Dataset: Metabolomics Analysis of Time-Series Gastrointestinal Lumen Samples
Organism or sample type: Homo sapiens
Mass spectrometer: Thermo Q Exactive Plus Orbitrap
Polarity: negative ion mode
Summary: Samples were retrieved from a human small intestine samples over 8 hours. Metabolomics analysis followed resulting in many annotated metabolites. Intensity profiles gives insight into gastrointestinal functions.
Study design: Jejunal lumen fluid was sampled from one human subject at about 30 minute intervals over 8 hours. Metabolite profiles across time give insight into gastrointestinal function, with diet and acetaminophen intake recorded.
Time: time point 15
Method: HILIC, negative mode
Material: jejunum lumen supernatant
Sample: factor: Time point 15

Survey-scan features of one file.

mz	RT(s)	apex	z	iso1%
112.9839	164	3.8e5	-	-
170.0443	164	1.3e5	-	-
116.9270	165	2.8e5	-	-
288.0911	165	8.8e4	-	-
232.9749	168	3.6e5	1	8
65.0129	168	1.9e5	-	-
286.1397	168	8.8e4	-	-
240.1342	168	2.7e5	-	-
112.9839	169	3.7e5	-	-
202.1071	169	2.8e5	-	-
160.9339	170	1.4e5	-	-
219.0497	171	5.8e5	1	8
157.0126	172	4.4e5	-	-
241.0818	172	5.1e5	1	11
167.8351	173	2.7e5	-	-
159.0647	173	2.2e5	1	10
209.0209	173	2.9e5	-	-
136.8615	173	1.2e5	-	-
211.0180	173	1.1e5	-	-
221.9015	173	9.2e4	-	-
132.8662	173	4.1e5	-	-
87.0435	173	3.0e5	-	-
145.9220	173	9.4e4	-	-
99.0071	173	8.8e4	-	-
273.0607	174	3.8e5	1	11
245.0920	174	2.2e5	1	13
243.0974	174	8.0e4	-	-
193.0127	174	7.9e4	-	-
68.9941	174	7.6e4	-	-
167.0334	174	2.0e5	-	-
147.0646	174	1.1e5	-	-
133.0126	174	7.8e4	-	-
87.0435	175	5.1e5	-	-
187.0056	175	3.8e5	1	9
134.8634	175	2.9e5	-	-
173.0439	175	1.7e5	-	-
111.0071	175	1.3e5	-	-
194.0159	175	1.2e5	-	-
69.0330	175	7.8e4	-	-
300.1387	175	7.5e4	2	48
195.0122	175	4.7e5	-	-
221.0443	175	2.2e5	1	13
241.0707	175	1.9e5	-	-
297.1518	175	1.8e5	1	23
138.0180	175	1.6e5	-	-
117.0346	175	1.6e5	-	-
85.0279	175	1.5e5	-	-
227.0549	175	1.4e5	-	-
140.9844	175	1.3e5	-	-
157.0490	175	1.2e5	-	-
344.0433	175	1.2e5	-	-
145.0298	175	1.2e5	-	-
229.0705	175	9.8e4	-	-
267.0864	175	9.6e4	-	-
259.0597	175	8.5e4	-	-
216.9603	175	7.9e4	-	-
132.9946	175	7.3e4	-	-
311.1675	176	4.6e5	-	-
130.0493	176	4.4e5	-	-
247.9982	176	3.6e5	-	-
251.0114	176	3.5e5	2	24
101.9321	176	3.5e5	-	-
253.0706	176	3.2e5	-	-
199.0597	176	2.5e5	-	-
271.0813	176	2.4e5	1	13
211.0599	176	2.1e5	1	22
265.1469	176	2.0e5	1	18
257.0656	176	1.9e5	-	-
117.0175	176	1.7e5	-	-
237.0756	176	1.4e5	-	-
182.0444	176	1.3e5	-	-
243.0139	176	1.3e5	-	-
293.0657	176	1.2e5	-	-
172.9565	176	1.0e5	-	-
199.0710	176	1.0e5	-	-
279.0862	176	9.2e4	-	-
242.1751	176	8.4e4	-	-
293.1772	176	8.2e4	-	-
261.0604	176	8.0e4	-	-
250.0711	176	7.2e4	-	-
103.0384	176	5.1e5	-	-
325.1830	176	3.7e5	1	20
266.0168	176	2.1e5	2	32
259.0162	176	2.0e5	2	19
173.9610	176	1.7e5	-	-
223.0599	176	1.7e5	-	-
245.0114	176	1.7e5	2	18
96.9584	176	1.6e5	-	-
186.0757	176	1.5e5	-	-
145.0490	176	1.4e5	-	-
201.0754	176	1.3e5	-	-
315.0863	176	1.2e5	-	-
251.0548	176	1.1e5	-	-
315.0976	176	1.0e5	-	-
269.0657	176	9.2e4	-	-
277.0706	176	9.2e4	-	-
237.0390	176	7.9e4	-	-
195.0496	176	7.4e4	-	-
291.0866	176	7.2e4	-	-
263.0221	177	4.0e5	1	10
